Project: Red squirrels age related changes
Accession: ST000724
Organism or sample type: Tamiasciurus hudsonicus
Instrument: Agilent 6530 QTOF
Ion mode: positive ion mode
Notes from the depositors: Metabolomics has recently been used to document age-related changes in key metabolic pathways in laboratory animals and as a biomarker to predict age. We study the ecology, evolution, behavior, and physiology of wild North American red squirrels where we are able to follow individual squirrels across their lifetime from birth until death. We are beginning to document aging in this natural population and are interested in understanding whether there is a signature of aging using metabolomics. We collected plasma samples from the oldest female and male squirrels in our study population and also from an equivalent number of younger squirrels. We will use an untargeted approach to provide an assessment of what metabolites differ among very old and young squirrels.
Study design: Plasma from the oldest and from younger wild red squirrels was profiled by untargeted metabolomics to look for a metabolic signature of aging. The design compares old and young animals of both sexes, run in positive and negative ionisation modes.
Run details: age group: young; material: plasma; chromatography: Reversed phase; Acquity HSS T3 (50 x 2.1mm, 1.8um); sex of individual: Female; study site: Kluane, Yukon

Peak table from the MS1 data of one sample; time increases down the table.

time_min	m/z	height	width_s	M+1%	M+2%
22.66	299.257	2.7e3	3	-	-
22.66	446.799	2.6e3	2	-	-
22.66	452.320	2.5e3	6	-	-
22.67	550.385	1.2e4	3	-	-
22.67	662.608	1.1e4	3	-	-
22.67	257.227	6.6e3	3	-	-
22.67	572.363	5.7e3	2	-	-
22.67	882.518	3.1e3	4	-	-
22.67	797.533	2.6e3	4	-	-
22.67	440.765	2.3e3	2	-	-
22.68	809.034	9.2e3	5	-	-
22.68	311.665	6.0e3	5	-	-
22.68	812.511	3.7e3	5	-	-
22.68	811.514	2.5e3	4	-	-
22.68	549.831	2.4e3	4	-	-
22.68	441.765	2.3e3	5	-	-
22.68	813.010	6.7e3	5	80	-
22.68	312.662	2.8e3	5	-	-
22.69	506.361	6.1e3	6	-	-
22.71	816.012	5.1e3	4	55	-
22.72	291.648	1.1e4	5	31	-
22.72	551.832	6.8e3	5	-	-
22.72	784.000	6.0e3	4	90	-
22.72	548.830	5.6e3	4	-	-
22.72	626.297	5.5e3	5	35	48
22.72	810.514	3.4e3	4	94	-
22.72	531.809	3.0e3	3	-	-
22.72	292.647	2.5e3	5	-	-
22.73	312.161	9.1e3	5	-	-
22.73	289.649	7.7e3	6	36	-
22.73	627.471	6.6e3	3	-	-
22.73	522.821	6.4e3	3	-	-
22.73	550.828	5.8e3	4	-	-
22.73	544.844	4.9e3	6	-	-
22.73	260.639	4.2e3	2	-	-
22.73	651.320	2.8e3	3	60	-
22.73	283.659	2.7e3	4	-	-
22.73	433.783	1.3e4	3	59	-
22.73	619.293	1.2e4	4	50	17
22.73	562.328	8.5e3	3	-	-
22.73	329.249	7.4e3	3	25	-
22.73	445.784	4.5e3	2	43	-
22.73	523.354	3.8e3	8	-	-
22.73	834.003	2.9e3	2	-	-
22.73	616.270	2.7e3	6	-	-
22.74	664.624	1.3e4	3	46	-
22.74	496.355	1.1e4	2	-	-
22.74	343.194	9.0e3	3	-	-
22.74	198.128	7.3e3	2	-	-
22.74	638.609	7.2e3	4	47	-
22.74	860.533	4.3e3	4	50	63
22.74	872.571	3.7e3	3	-	-
22.74	287.237	3.5e3	3	-	-
22.74	469.792	3.3e3	2	-	-
22.74	717.459	2.8e3	3	-	-
22.74	327.229	2.5e3	3	-	-
22.75	374.327	1.5e4	3	26	-
22.75	385.275	1.3e4	3	-	-
22.75	675.487	1.1e4	3	-	-
22.75	693.460	8.7e3	3	57	50
22.75	604.315	8.6e3	4	50	43
22.75	848.575	6.5e3	3	50	-
22.75	338.244	6.4e3	2	-	-
22.75	676.480	6.1e3	2	-	-
22.75	104.107	6.1e3	5	-	-
22.75	682.633	5.8e3	4	51	-
22.75	623.431	5.4e3	2	-	-
22.75	349.216	3.9e3	3	-	-
22.75	718.454	3.4e3	4	-	-
22.75	598.302	3.1e3	4	-	-
22.75	691.457	3.0e3	3	-	-
22.75	265.251	2.6e3	4	-	-
22.75	818.031	2.6e3	4	96	-
22.76	556.357	1.3e4	3	32	16
22.76	309.240	1.2e4	3	-	-
22.76	335.254	1.1e4	4	24	-
22.76	522.356	9.4e3	14	-	-
22.76	542.325	9.3e3	6	-	-
22.76	263.237	6.0e3	4	-	-
22.76	569.358	5.4e3	3	-	-
22.76	519.343	5.4e3	6	-	-
22.76	365.199	5.0e3	3	-	-
22.76	842.553	5.0e3	4	-	-
22.76	472.818	5.0e3	2	-	-
22.76	681.501	4.6e3	2	-	-
22.76	391.289	3.9e3	3	-	-
22.76	605.314	3.5e3	6	-	-
22.76	856.562	2.8e3	4	-	-
22.76	894.682	2.7e3	6	-	-
22.76	780.548	2.3e3	5	-	-
22.76	565.839	2.3e3	3	-	-
22.77	335.168	1.6e4	4	24	-
22.77	362.191	1.2e4	4	-	-
22.77	434.790	1.2e4	3	57	-
22.77	376.172	7.7e3	4	-	-
22.77	330.166	7.1e3	4	36	-
22.77	366.190	5.1e3	4	-	-
22.77	180.615	5.1e3	4	-	-
22.77	630.331	4.8e3	4	41	44
22.77	360.220	4.7e3	3	-	-
22.77	868.563	4.4e3	3	59	39
22.77	605.442	3.9e3	2	51	-
22.77	334.171	3.6e3	3	-	-
22.77	303.659	3.3e3	4	-	-
22.77	610.403	3.2e3	3	-	-
22.77	473.332	3.1e3	3	-	-
22.77	670.409	3.0e3	5	-	-
22.77	621.415	2.9e3	4	-	-
22.77	641.383	2.6e3	3	-	-
22.77	640.591	2.6e3	9	-	-
22.77	447.287	2.5e3	4	-	-
22.77	531.349	2.4e3	4	-	-
22.78	294.671	1.1e4	4	-	-
22.78	411.253	1.0e4	3	28	-
22.78	160.101	8.3e3	5	22	-
22.78	389.272	5.3e3	2	-	-
22.78	467.209	5.0e3	4	-	-
22.78	463.338	4.6e3	5	-	-
22.78	295.180	3.8e3	3	-	-
22.78	475.336	3.4e3	4	-	-
22.78	377.171	3.3e3	4	-	-
22.78	271.243	3.1e3	3	-	-
22.79	182.969	4.5e3	4	-	-
22.79	639.394	3.9e3	3	-	-
22.79	428.789	2.5e3	4	-	-
22.79	429.300	4.7e3	3	-	-
22.79	323.256	4.1e3	7	-	-
22.79	430.180	2.8e3	4	-	-
22.79	455.330	2.5e3	5	-	-
22.80	365.267	9.2e3	3	30	-
22.80	766.529	3.1e3	4	-	-
22.80	853.571	2.4e3	2	-	-
22.81	589.429	1.6e4	3	41	-
22.81	633.456	1.3e4	3	-	-
22.81	677.480	1.0e4	3	-	-
22.81	721.507	7.4e3	3	51	-
22.81	817.671	6.0e3	3	54	-
22.81	666.639	4.7e3	5	-	-
22.81	584.466	4.2e3	5	46	-
22.81	628.495	4.2e3	3	-	-
22.81	809.575	3.6e3	4	-	-
22.81	416.278	3.2e3	3	-	-
22.81	686.422	2.3e3	2	-	-
22.82	519.447	5.7e3	3	47	-
22.82	163.148	3.9e3	3	-	-
22.82	367.281	3.8e3	8	-	-
22.82	149.131	2.9e3	2	-	-
22.82	716.536	2.6e3	4	-	-
22.82	217.195	2.6e3	2	-	-
22.82	191.179	2.5e3	2	-	-
22.83	252.642	1.2e4	3	-	-
22.83	530.360	1.1e4	2	37	-
22.83	718.466	2.9e3	5	-	-
22.83	608.995	2.7e3	10	-	-
22.83	187.981	2.4e3	5	-	-
22.84	521.341	4.2e3	2	-	-
22.84	519.351	3.8e3	2	-	-
22.84	559.340	3.1e3	6	-	-
22.84	405.299	1.3e4	3	-	-
22.84	496.342	1.1e4	14	-	-
22.84	453.336	7.5e3	5	38	-
22.84	297.658	4.8e3	3	-	-
22.84	633.310	3.9e3	3	-	-
22.84	213.639	3.7e3	10	-	-
22.84	318.172	3.7e3	4	-	-
22.84	618.330	3.3e3	4	-	-
22.84	185.112	3.2e3	7	-	-
22.84	188.979	3.1e3	10	-	-
22.84	619.315	3.0e3	5	-	-
22.84	298.655	2.5e3	2	-	-
22.85	576.398	4.8e3	3	-	-
22.85	598.386	3.9e3	3	-	-
22.85	557.346	3.2e3	4	-	-
22.85	349.276	2.8e3	6	-	-
22.85	113.975	2.8e3	5	-	-
22.86	363.255	5.6e3	5	-	-
22.86	350.300	2.6e3	3	-	-
22.86	481.329	2.3e3	4	-	-
22.87	385.238	7.1e3	4	-	-
22.87	455.326	5.0e3	5	-	-
22.87	386.236	2.5e3	2	-	-
22.87	654.604	2.4e3	3	-	-
22.88	678.471	1.0e4	4	48	-
22.88	253.651	8.7e3	3	-	-
22.88	274.673	5.0e3	4	-	-
22.88	402.796	3.4e3	3	-	-
22.88	381.769	3.1e3	3	-	-
22.88	593.384	2.3e3	5	-	-
22.88	809.630	2.3e3	4	-	-
22.88	401.235	2.3e3	3	-	-
22.89	518.326	1.5e4	4	-	-
22.89	379.277	1.2e4	4	-	-
22.89	393.222	1.2e4	5	27	-
22.89	352.198	1.1e4	3	-	-
22.89	491.338	1.0e4	2	31	28
22.89	341.203	9.6e3	4	27	-
22.89	301.212	9.4e3	3	21	-
22.89	700.454	8.4e3	3	-	-
22.89	512.383	8.1e3	3	-	-
22.89	363.184	7.1e3	5	-	-
22.89	477.356	6.2e3	9	43	-
22.89	844.567	5.5e3	5	-	-
22.89	416.225	5.3e3	4	-	-
22.89	852.545	5.3e3	3	46	59
22.89	345.215	5.0e3	5	-	-
22.89	626.456	4.0e3	3	-	-
22.89	780.544	3.7e3	5	-	-
22.89	808.584	3.6e3	4	-	-
22.89	810.598	3.6e3	3	-	-
22.89	543.354	3.6e3	3	-	-
22.89	870.572	3.4e3	3	66	-
22.89	499.354	3.3e3	3	-	-
22.89	537.337	3.1e3	2	-	-
22.89	804.562	3.0e3	3	-	-
22.89	935.733	2.9e3	23	74	-
22.89	392.220	2.6e3	4	-	-
22.89	340.208	2.5e3	4	-	-
22.89	331.264	1.4e4	2	28	15
22.89	369.211	1.1e4	3	-	-
22.89	353.247	1.1e4	3	-	-
22.89	574.390	1.1e4	2	-	-
22.89	375.231	1.0e4	3	27	-
22.89	284.295	1.0e4	3	-	-
22.89	168.615	9.7e3	5	32	-
22.89	467.208	8.8e3	4	-	-
22.89	306.276	8.3e3	2	-	-
22.89	370.217	5.2e3	4	-	-
22.89	503.370	5.2e3	5	-	-
22.89	338.204	4.9e3	4	-	-
22.89	406.181	4.7e3	4	-	-
22.89	425.228	4.3e3	4	-	-
22.89	683.539	4.0e3	10	-	-
22.89	894.690	3.7e3	4	-	-
22.89	616.413	3.5e3	3	-	-
22.89	313.168	3.1e3	5	-	-
22.89	189.127	3.0e3	4	-	-
22.89	625.443	3.0e3	3	-	-
22.89	627.422	2.8e3	6	-	-
22.89	635.434	2.6e3	3	-	-
22.89	647.452	2.5e3	5	-	-
22.89	613.418	2.3e3	7	-	-
22.90	599.398	9.5e3	4	60	-
22.90	387.187	6.6e3	5	-	-
22.90	563.400	4.7e3	2	57	-
22.90	553.414	4.7e3	3	-	-
22.90	461.325	3.6e3	6	-	-
22.90	858.583	3.6e3	3	-	-
22.90	431.323	3.5e3	3	-	-
22.90	653.396	2.3e3	5	-	-
22.91	399.225	5.6e3	2	-	-
22.91	185.110	4.3e3	44	-	-
22.91	381.301	2.9e3	5	-	-
22.93	483.349	3.0e3	4	-	-
22.94	300.170	3.2e3	5	-	-
22.94	161.607	1.4e4	3	-	-
22.94	182.121	6.6e3	3	-	-
22.94	154.017	6.2e3	2	-	-
22.95	57.070	5.5e3	5	-	-
22.95	779.550	5.1e3	3	-	-
22.95	71.086	4.7e3	4	-	-
22.95	577.441	3.8e3	4	-	-
22.95	823.578	3.4e3	4	61	-
22.95	85.101	3.3e3	4	-	-
22.95	483.339	3.2e3	8	-	-
22.95	867.604	2.5e3	2	-	-
22.96	545.386	1.1e4	8	-	-
22.96	337.185	8.1e3	3	29	-
22.96	691.498	8.0e3	3	47	-
22.96	384.205	7.3e3	4	-	-
22.96	735.527	7.0e3	3	-	-
22.96	561.388	6.8e3	5	-	-
22.96	836.549	5.9e3	2	-	-
22.96	780.553	5.2e3	4	-	-
22.96	497.348	4.9e3	15	26	-
22.96	549.386	3.8e3	3	-	-
22.96	615.444	3.5e3	3	-	-
22.96	606.444	3.4e3	8	-	-
22.96	668.449	3.4e3	3	-	-
22.96	686.549	3.2e3	5	-	-
22.96	923.701	3.0e3	4	-	-
22.96	682.633	2.9e3	3	-	-
22.96	435.335	2.9e3	3	-	-
22.96	858.570	2.8e3	3	-	-
22.96	601.511	2.8e3	10	-	-
22.96	346.261	2.7e3	3	-	-
22.96	607.448	2.5e3	4	-	-
22.97	828.538	1.5e4	3	53	22
22.97	515.392	1.4e4	3	-	-
22.97	283.263	1.3e4	3	-	-
22.97	559.418	1.3e4	2	-	-
22.97	337.269	1.2e4	4	-	-
22.97	467.208	1.1e4	4	27	-
22.97	367.220	9.9e3	4	-	-
22.97	339.286	9.5e3	3	-	-
22.97	547.378	9.3e3	3	-	-
22.97	368.208	7.4e3	4	-	-
22.97	806.559	6.0e3	4	65	-
22.97	432.197	5.7e3	4	-	-
22.97	451.250	5.0e3	3	-	-
22.97	808.576	4.7e3	4	-	-
22.97	181.622	4.4e3	4	-	-
22.97	614.434	4.3e3	3	-	-
22.97	410.216	4.2e3	4	-	-
22.97	683.522	3.9e3	4	-	-
22.97	631.468	3.6e3	3	-	-
22.97	887.577	3.2e3	4	67	-
22.97	782.562	3.1e3	6	-	-
22.97	341.301	2.8e3	3	-	-
22.97	359.311	2.8e3	3	-	-
22.97	685.540	2.8e3	6	-	-
22.97	442.245	2.7e3	2	-	-
22.97	619.449	2.6e3	3	64	-
22.97	617.467	2.6e3	10	-	-
22.97	626.446	2.5e3	5	-	-
22.97	645.424	2.4e3	3	-	-
22.97	597.384	2.4e3	13	-	-
22.98	471.365	1.5e4	3	31	-
22.98	427.340	1.4e4	3	-	-
22.98	812.544	1.2e4	3	51	-
22.98	834.532	6.4e3	3	53	-
22.98	643.414	4.0e3	3	-	-
22.98	625.583	4.0e3	4	54	-
22.98	605.542	2.7e3	9	-	-
22.98	634.466	2.5e3	9	-	-
22.98	854.553	2.5e3	8	-	-
22.98	466.402	2.4e3	3	-	-
22.99	510.365	5.7e3	3	-	-
22.99	436.806	5.2e3	3	-	-
22.99	437.314	3.4e3	4	-	-
22.99	295.679	8.4e3	4	-	-
22.99	349.274	7.1e3	6	-	-
23.00	293.247	1.0e4	4	-	-
23.00	389.200	6.2e3	4	-	-
23.00	333.281	5.9e3	2	37	-
23.00	477.357	4.4e3	5	-	-
23.01	315.233	3.8e3	5	-	-
23.01	580.419	3.3e3	8	-	-
23.02	565.402	3.0e3	6	-	-
23.02	281.664	2.4e3	14	-	-
23.03	511.356	4.5e3	4	-	-
23.03	213.639	3.5e3	7	37	-
23.03	670.455	2.6e3	7	68	-
23.03	832.571	2.3e3	16	63	-
23.04	600.403	9.3e3	4	46	-
23.04	407.310	6.6e3	4	-	-
23.04	537.322	6.0e3	2	-	-
23.04	126.987	4.4e3	14	-	-
23.04	308.687	2.9e3	3	-	-
23.04	883.541	2.5e3	10	-	-
23.04	407.314	7.3e3	3	-	-
23.04	461.327	7.1e3	3	33	-
23.04	809.657	2.7e3	8	-	-
23.04	441.309	2.6e3	7	-	-
23.05	409.239	1.5e4	5	25	46
23.05	309.210	7.3e3	4	21	-
23.05	790.559	4.4e3	9	56	-
23.05	351.274	2.9e3	7	-	-
23.05	305.020	2.6e3	29	-	-
23.05	370.209	2.4e3	4	-	-
23.06	423.310	7.2e3	3	-	-
23.06	368.210	5.3e3	3	-	-
23.06	451.376	4.7e3	3	-	-
23.06	377.305	3.5e3	3	34	-
23.06	167.070	2.9e3	16	-	-
23.06	584.886	2.7e3	3	-	-
23.06	175.623	2.6e3	4	-	-
23.07	358.309	6.7e3	3	32	-
23.07	366.209	4.3e3	4	-	-
23.07	562.374	4.1e3	3	58	-
23.07	336.325	3.2e3	3	-	-
23.08	347.230	9.4e3	3	28	-
23.08	269.248	5.1e3	3	-	-
23.08	673.586	3.6e3	17	46	-
23.08	390.225	3.0e3	3	-	-
23.08	187.983	2.9e3	16	-	-
23.08	174.118	2.8e3	4	-	-
23.08	540.858	2.7e3	3	-	-
23.08	689.570	2.3e3	6	49	-
23.09	671.574	7.2e3	15	50	-
23.09	496.339	7.1e3	5	-	-
23.09	518.339	6.4e3	3	42	-
23.09	810.535	6.4e3	4	44	-
23.09	367.202	4.7e3	3	-	-
23.09	453.333	3.8e3	11	41	-
23.09	129.978	3.1e3	14	-	-
23.09	203.053	2.9e3	22	-	-
23.09	788.548	6.6e3	5	46	-
23.09	337.276	4.6e3	3	-	-
23.09	474.317	4.1e3	3	55	-
23.09	810.645	2.8e3	4	-	-
23.09	413.753	2.7e3	3	-	-
23.09	517.368	2.5e3	4	-	-
23.09	699.482	2.4e3	5	60	-
23.10	452.302	3.5e3	3	-	-
23.10	921.750	3.4e3	14	-	-
23.10	430.292	2.8e3	3	-	-
23.10	838.563	2.5e3	10	63	-
23.10	793.573	2.5e3	2	-	-
23.11	379.289	4.9e3	3	-	-
23.11	494.362	3.2e3	4	-	-
